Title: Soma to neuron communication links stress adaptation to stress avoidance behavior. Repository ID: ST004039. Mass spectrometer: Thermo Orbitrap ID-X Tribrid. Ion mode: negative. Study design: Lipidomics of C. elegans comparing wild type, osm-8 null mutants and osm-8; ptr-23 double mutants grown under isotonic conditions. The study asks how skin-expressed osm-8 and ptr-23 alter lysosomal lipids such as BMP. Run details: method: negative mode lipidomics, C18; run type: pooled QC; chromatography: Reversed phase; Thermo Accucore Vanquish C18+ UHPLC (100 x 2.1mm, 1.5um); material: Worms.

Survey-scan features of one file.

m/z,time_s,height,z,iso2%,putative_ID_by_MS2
265.1478,39,8.1e5,-,-,
314.0800,39,7.8e5,1,29,
473.2827,39,5.1e5,-,-,
433.1168,39,4.9e5,1,34,
305.0229,44,1.3e6,-,-,
387.0258,44,6.3e5,-,-,
338.1244,45,1.4e6,1,-,C16H20NO7-
303.0849,45,1.1e6,1,-,
278.1033,45,8.8e5,1,-,
319.1332,45,8.7e5,-,-,C13H23N2O5S-
277.1226,45,8.4e5,1,-,
351.2034,47,5.9e5,1,-,
457.1613,50,1.6e6,1,4,
361.1799,50,6.2e5,1,-,
299.0263,52,4.8e6,1,13,
300.0257,52,9.6e5,1,8,
358.9928,58,7.6e5,1,14,
377.0034,58,4.9e5,1,20,
373.0448,61,2.5e6,-,-,
374.0437,61,6.3e5,-,-,
375.0416,61,5.1e5,1,-,
265.1477,62,2.2e6,1,-,
277.1444,62,8.1e5,1,-,C16H21O4-
317.1393,62,5.7e5,-,-,
293.0701,65,3.0e6,1,10,
374.2445,65,2.0e6,1,-,
434.2656,65,1.3e6,1,-,
293.1755,67,1.9e6,1,-,
261.1494,68,8.0e5,1,-,C16H21O3-
473.2349,70,6.5e5,1,-,
473.2177,71,9.2e7,1,5,
459.2019,71,1.4e6,1,-,C25H31O8-
449.1731,71,1.1e6,1,33,
489.2127,71,5.4e5,1,-,
887.4207,71,5.2e5,1,-,
445.1992,73,3.4e6,1,3,
367.0886,73,3.1e6,1,12,
433.0115,73,1.1e6,1,23,
309.1193,73,7.6e5,-,-,
333.1553,73,5.3e5,1,-,C15H25O8-
448.1738,74,5.7e5,-,-,
436.2465,77,8.4e5,1,-,C20H39NO7P-
293.1244,80,3.0e6,1,6,
265.1477,83,3.4e6,1,4,
359.0471,88,8.9e5,-,-,
293.1392,91,7.2e5,1,-,
361.1324,96,8.3e5,1,10,
353.0910,100,5.4e5,1,11,C13H21O9S-
600.3304,106,2.7e6,-,-,C30H51NO9P-
441.1074,106,7.5e5,1,15,
498.2622,109,1.9e6,1,5,LPE 20:5; C25H42NO7P [M-H]-
271.2277,109,4.8e5,1,-,
601.3339,111,9.5e5,-,-,
323.1170,114,9.9e5,1,13,
269.2120,114,6.3e5,1,-,C16H29O3-
576.3304,117,5.8e5,1,7,
293.1792,128,7.9e5,1,-,
328.2492,129,2.1e6,1,2,C18H34NO4-
373.0448,132,1.2e6,-,-,
602.3461,134,7.4e5,1,6,
316.2492,134,6.8e5,1,-,
435.1512,135,5.5e5,-,-,
307.1222,138,4.7e6,1,10,
291.0908,138,6.9e5,1,12,
308.1216,138,5.8e5,1,6,
540.3303,143,9.2e5,1,5,
500.2778,143,6.6e5,1,-,
476.2778,147,3.4e6,1,4,LPE 18:2; C23H44NO7P [M-H]-
354.2646,149,7.0e5,1,-,C20H36NO4-
578.3460,151,1.7e6,1,6,
438.2622,152,6.2e5,1,-,
271.2277,160,5.0e5,1,-,C16H31O3-
342.2647,164,7.5e6,1,2,C19H36NO4-
404.2803,166,1.0e6,1,4,C24H38NO4-
464.2778,167,2.6e6,1,3,
299.2590,169,1.3e6,1,-,
502.2935,169,9.7e5,1,-,LPE 20:3; C25H46NO7P [M-H]-
566.3459,170,3.2e6,1,6,C27H53NO9P-
362.1891,170,6.3e5,-,-,
799.0082,170,6.2e5,1,-,
536.2991,170,4.8e5,1,-,
604.3616,172,5.6e5,1,-,
435.1512,173,1.3e6,1,13,
439.2850,175,2.2e6,1,6,C28H39O4-
301.1660,176,1.6e7,1,6,
361.1868,176,8.1e6,1,7,
302.1652,176,1.1e6,1,12,
347.1711,176,5.3e5,1,-,
380.2802,178,1.2e6,1,-,C22H38NO4-
473.2823,181,1.9e6,1,6,
464.2778,181,1.8e6,1,-,
435.2748,184,1.5e6,1,4,C25H39O6-
554.3459,187,4.9e5,1,-,
427.1097,190,8.0e5,1,14,
356.2802,192,1.9e6,1,-,
287.2015,192,7.5e5,1,-,
478.2934,193,2.0e7,1,4,C23H45NO7P-
374.2908,193,1.6e6,1,3,C20H40NO5-
314.2698,193,1.6e6,1,-,C18H36NO3-
580.3615,196,4.5e6,1,7,C28H55NO9P-
275.2014,196,2.8e6,1,-,C18H27O2-
441.2026,196,1.6e6,1,-,
587.4054,198,1.1e7,1,6,
452.2777,198,2.8e6,1,-,LPE 16:0; C21H44NO7P [M-H]-
586.3992,198,7.3e5,-,-,
299.2014,201,1.2e6,1,-,
478.2935,205,7.0e6,1,4,
485.3373,207,3.4e6,1,-,
475.3272,208,3.8e6,1,6,
506.2883,208,3.0e6,1,-,C24H45NO8P-
251.2014,210,1.4e6,1,-,
504.3091,210,7.4e5,1,-,LPE 20:2; C25H48NO7P [M-H]-
421.1535,210,6.5e5,1,-,
437.2904,210,4.8e5,1,-,
568.3616,211,1.2e6,1,-,
509.1700,213,5.8e5,1,15,C23H30FN4O4S2-
339.2900,214,7.2e5,1,-,
255.1963,214,5.7e5,1,-,C15H27O3-
625.4229,216,4.9e5,1,-,
301.2172,217,1.4e8,1,2,C20H29O2-
466.2934,217,5.4e6,1,5,
257.2273,217,3.2e6,1,-,
383.2199,217,2.8e6,1,-,
603.4415,217,1.6e6,1,-,C40H59O4-
646.5047,217,8.8e5,1,-,
937.5134,217,6.7e5,-,-,
404.3013,219,3.0e6,1,-,C21H42NO6-
312.2542,219,1.9e6,1,-,C18H34NO3-
344.2802,219,7.4e5,-,-,
297.2433,222,1.0e6,1,-,C18H33O3-
299.2590,222,6.8e5,1,-,
413.2904,222,5.6e5,1,-,C23H41O6-
289.2171,224,1.1e6,1,-,
370.2960,224,8.2e5,1,-,
695.3111,225,1.5e7,1,10,
698.2858,225,6.1e5,1,-,
277.2172,227,1.6e7,1,2,
341.2693,227,5.0e6,1,2,C20H37O4-
594.3773,228,3.7e6,1,7,C29H57NO9P-
265.2171,231,1.8e6,1,-,
492.3091,234,3.0e6,1,4,
441.1074,234,6.9e5,1,14,
381.3370,236,6.9e5,1,-,
509.1700,236,6.3e5,1,17,
439.3060,236,4.9e5,1,-,
303.2328,237,3.1e7,1,2,C20H32O2 [M-H]-
385.2356,237,8.1e5,1,-,
582.3774,240,6.1e5,1,-,LPC 18:0; C26H54NO7P [M+CH3COO]-
384.3116,240,5.7e5,1,-,C22H42NO4-
431.3162,240,5.1e5,-,-,C27H43O4-
253.2172,242,7.6e6,1,-,
375.1845,245,6.4e6,1,10,
401.2905,245,1.1e6,1,-,C22H41O6-
291.2328,245,8.8e5,1,-,
376.1841,245,5.9e5,1,19,
489.3428,246,1.9e6,1,-,
480.3092,248,5.2e6,1,-,
279.2329,254,4.1e7,1,2,
361.2356,254,1.1e6,1,-,
389.2905,257,2.4e6,1,-,
478.3298,259,8.7e5,1,-,
422.3501,262,3.5e6,1,4,
415.3061,262,1.5e6,1,-,C23H43O6-
503.2138,265,1.4e6,1,12,
464.3143,269,6.9e6,1,-,
396.2176,269,2.4e6,1,-,
305.2485,271,2.8e7,1,2,C20H33O2-
387.2512,271,8.1e5,1,-,
466.3299,274,4.8e6,1,-,
494.3247,275,6.1e5,1,-,LPE 19:0; C24H50NO7P [M-H]-
267.2329,277,5.4e7,1,1,
351.2326,277,2.3e6,1,3,
349.2356,277,1.4e6,1,-,C19H34NaO4-
449.2031,277,5.7e5,1,13,
313.0783,281,6.8e5,-,-,
293.2485,283,1.0e6,1,-,
495.1724,286,9.1e5,-,-,
423.3839,289,4.8e5,1,-,
255.2329,292,2.1e8,1,1,
337.2359,292,3.6e6,1,-,
511.4728,292,1.7e6,1,-,C32H63O4-
273.0979,292,6.2e5,-,-,C12H17O7-
317.1604,292,4.8e5,1,-,C15H25O7-
273.1342,294,6.5e5,-,-,C13H21O6-
281.2485,298,1.1e8,1,2,C18H33O2-
363.2513,298,3.1e6,1,-,C20H36NaO4-
563.5041,298,9.6e5,-,-,C36H67O4-
295.2641,298,6.4e5,-,-,
281.2383,300,7.8e5,-,-,
429.3218,303,8.5e5,1,-,C24H45O6-
508.3405,307,9.3e5,1,-,LPE 20:0; C25H52NO7P [M-H]-
307.2642,313,5.0e6,1,2,
383.3527,313,6.3e5,1,-,
269.2485,318,1.5e7,1,1,
351.2513,318,5.1e5,1,-,C19H36NaO4-
417.3219,323,1.9e7,1,3,
269.2486,330,7.3e6,1,1,
896.5647,330,6.8e5,1,-,
413.3269,333,5.3e5,1,-,
295.2642,335,4.7e6,1,-,
